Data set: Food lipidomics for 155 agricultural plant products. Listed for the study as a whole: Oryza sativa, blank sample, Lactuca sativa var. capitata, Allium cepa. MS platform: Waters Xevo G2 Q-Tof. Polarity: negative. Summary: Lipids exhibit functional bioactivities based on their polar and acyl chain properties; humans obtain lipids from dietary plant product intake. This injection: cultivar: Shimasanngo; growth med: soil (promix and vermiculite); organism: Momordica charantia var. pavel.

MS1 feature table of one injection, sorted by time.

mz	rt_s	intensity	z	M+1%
107.024	772	6.2e2	-	-
320.719	772	4.5e2	-	-
146.967	772	4.1e2	-	-
174.956	772	3.9e2	-	-
691.436	772	6.0e2	-	-
218.878	772	2.3e2	-	-
134.036	772	2.2e2	-	-
322.716	773	3.8e2	-	-
243.900	773	3.8e2	-	-
189.012	773	3.2e2	-	-
182.835	773	2.2e2	-	-
134.034	774	2.1e2	-	-
187.865	775	2.1e2	-	-
180.835	775	7.6e2	-	-
697.473	775	4.1e2	-	-
121.039	775	2.3e2	-	-
695.464	775	5.2e2	-	-
162.841	775	2.9e2	-	-
130.966	775	2.2e2	-	-
219.847	775	7.4e2	-	-
693.449	775	7.0e2	-	-
318.720	775	3.0e2	-	-
671.466	777	6.3e2	-	-
144.886	777	2.7e2	-	-
137.037	777	2.0e2	-	-
693.457	777	4.2e2	-	-
695.474	778	4.3e2	-	-
158.972	778	3.5e2	-	-
146.966	778	7.3e2	-	-
188.974	779	3.2e2	-	-
189.858	779	4.7e2	-	-
243.901	779	3.2e2	-	-
174.955	780	7.0e2	-	-
695.469	780	3.9e2	-	-
320.716	780	3.9e2	-	-
819.537	780	2.0e2	-	-
136.051	781	2.1e2	-	-
174.957	781	5.5e2	-	-
318.721	781	2.1e2	-	-
130.967	781	3.6e2	-	-
130.963	781	3.5e2	-	-
324.714	781	2.7e2	-	-
137.005	782	3.1e2	-	-
169.874	782	3.8e2	-	-
304.911	782	2.5e2	-	-
197.807	782	2.2e2	-	-
107.025	782	3.9e2	-	-
672.481	782	2.2e2	-	-
322.718	783	4.5e2	-	-
162.838	783	2.7e2	-	-
139.052	783	3.4e2	-	-
693.455	783	3.6e2	-	-
142.883	783	3.1e2	-	-
671.459	783	2.9e2	-	-
263.891	783	2.1e2	-	-
144.880	785	3.3e2	-	-
324.715	785	2.2e2	-	-
121.041	785	2.5e2	-	-
322.709	785	3.7e2	-	-
691.439	785	2.5e2	-	-
187.860	786	5.8e2	-	-
671.466	786	3.5e2	-	-
144.878	786	2.3e2	-	-
189.860	786	3.3e2	-	-
106.042	786	2.9e2	-	-
669.453	787	5.0e2	-	-
180.919	787	2.5e2	-	-
322.713	787	3.0e2	-	-
148.051	788	2.1e2	-	-
109.038	788	7.0e2	-	-
221.842	788	4.6e2	-	-
216.880	788	2.1e2	-	-
255.825	788	3.0e2	-	-
320.716	788	4.0e2	-	-
160.842	789	5.1e2	-	-
197.808	789	3.3e2	-	-
162.840	789	4.9e2	-	-
141.869	789	1.9e2	-	-
134.035	789	2.8e2	-	-
671.469	790	3.1e2	-	-
261.895	790	2.8e2	-	-
143.866	790	2.0e2	-	-
187.862	791	4.4e2	-	-
144.882	791	3.0e2	-	-
322.717	791	3.5e2	-	-
221.846	791	5.2e2	-	-
263.888	791	2.7e2	-	-
174.956	792	3.9e2	-	-
160.846	792	2.3e2	-	-
162.838	792	3.7e2	-	-
134.867	792	2.9e2	-	-
691.435	792	2.6e2	-	-
180.843	792	6.3e2	-	-
257.819	792	4.1e2	-	-
210.951	793	2.5e2	-	-
137.006	793	2.2e2	-	-
199.805	793	3.2e2	-	-
148.050	794	3.4e2	-	-
255.822	794	2.8e2	-	-
136.050	794	3.3e2	-	-
178.976	794	3.5e2	-	-
693.447	795	2.9e2	-	-
322.715	796	7.0e2	-	-
187.862	796	6.5e2	-	-
257.819	796	2.8e2	-	-
324.716	796	2.4e2	-	-
195.810	796	4.3e2	-	-
261.897	796	2.0e2	-	-
168.885	796	2.0e2	-	-
180.840	796	7.3e2	-	-
189.858	796	3.5e2	-	-
106.041	797	2.3e2	-	-
320.717	797	3.2e2	-	-
221.843	797	3.0e2	-	-
180.923	798	4.5e2	-	-
118.004	798	4.4e2	-	-
174.957	798	4.4e2	-	-
146.965	798	3.7e2	-	-
148.052	798	2.3e2	-	-
121.040	798	2.2e2	-	-
219.846	799	6.9e2	-	-
144.881	799	3.9e2	-	-
669.453	799	3.3e2	-	-
195.814	800	4.3e2	-	-
168.889	800	3.5e2	-	-
162.841	800	3.4e2	-	-
160.844	800	3.1e2	-	-
136.861	800	2.0e2	-	-
197.808	800	5.2e2	-	-
122.039	800	2.3e2	-	-
174.957	801	3.4e2	-	-
278.743	801	2.6e2	-	-
107.025	801	2.1e2	-	-
320.720	801	4.7e2	-	-
243.900	801	2.8e2	-	-
134.040	801	2.3e2	-	-
106.037	801	2.2e2	-	-
234.759	801	2.0e2	-	-
142.883	801	2.0e2	-	-
221.837	802	3.9e2	-	-
257.823	802	3.1e2	-	-
189.861	802	3.1e2	-	-
206.972	802	2.0e2	-	-
210.951	803	5.5e2	-	-
180.923	803	4.6e2	-	-
125.870	803	2.3e2	-	-
178.981	803	2.0e2	-	-
160.841	803	2.9e2	-	-
324.710	803	2.2e2	-	-
132.868	803	7.1e2	-	-
180.836	803	4.0e2	-	-
119.026	803	2.7e2	-	-
106.041	804	2.5e2	-	-
127.871	804	2.2e2	-	-
134.864	804	6.2e2	-	-
320.717	804	4.0e2	-	-
261.890	804	2.2e2	-	-
109.040	805	7.7e2	-	-
107.028	805	2.3e2	-	-
136.863	805	2.9e2	-	-
134.868	805	5.5e2	-	-
144.883	805	2.2e2	-	-
182.920	806	3.7e2	-	-
276.740	806	2.5e2	-	-
180.841	806	5.6e2	-	-
137.008	806	3.2e2	-	-
199.805	806	3.0e2	-	-
146.965	806	3.2e2	-	-
180.927	806	7.2e2	-	-
182.837	806	2.9e2	-	-
669.457	807	2.1e2	-	-
141.868	808	3.3e2	-	-
162.841	808	2.4e2	-	-
180.838	808	5.7e2	-	-
121.038	808	2.7e2	-	-
206.975	808	2.1e2	-	-
123.059	809	2.6e2	-	-
142.881	809	2.5e2	-	-
210.951	810	3.5e2	-	-
219.847	811	5.2e2	-	-
180.923	811	4.9e2	-	-
137.012	811	2.9e2	-	-
130.041	811	3.3e2	-	-
168.888	812	3.8e2	-	-
255.820	812	2.2e2	-	-
257.819	812	3.1e2	-	-
141.867	812	2.3e2	-	-
197.801	812	6.4e2	-	-
322.717	812	3.0e2	-	-
107.024	812	2.5e2	-	-
197.808	812	5.5e2	-	-
199.808	812	2.5e2	-	-
127.872	812	2.3e2	-	-
219.849	813	6.4e2	-	-
182.923	813	3.4e2	-	-
669.449	813	2.7e2	-	-
137.006	813	2.4e2	-	-
148.052	813	2.4e2	-	-
187.866	813	5.2e2	-	-
162.841	813	2.4e2	-	-
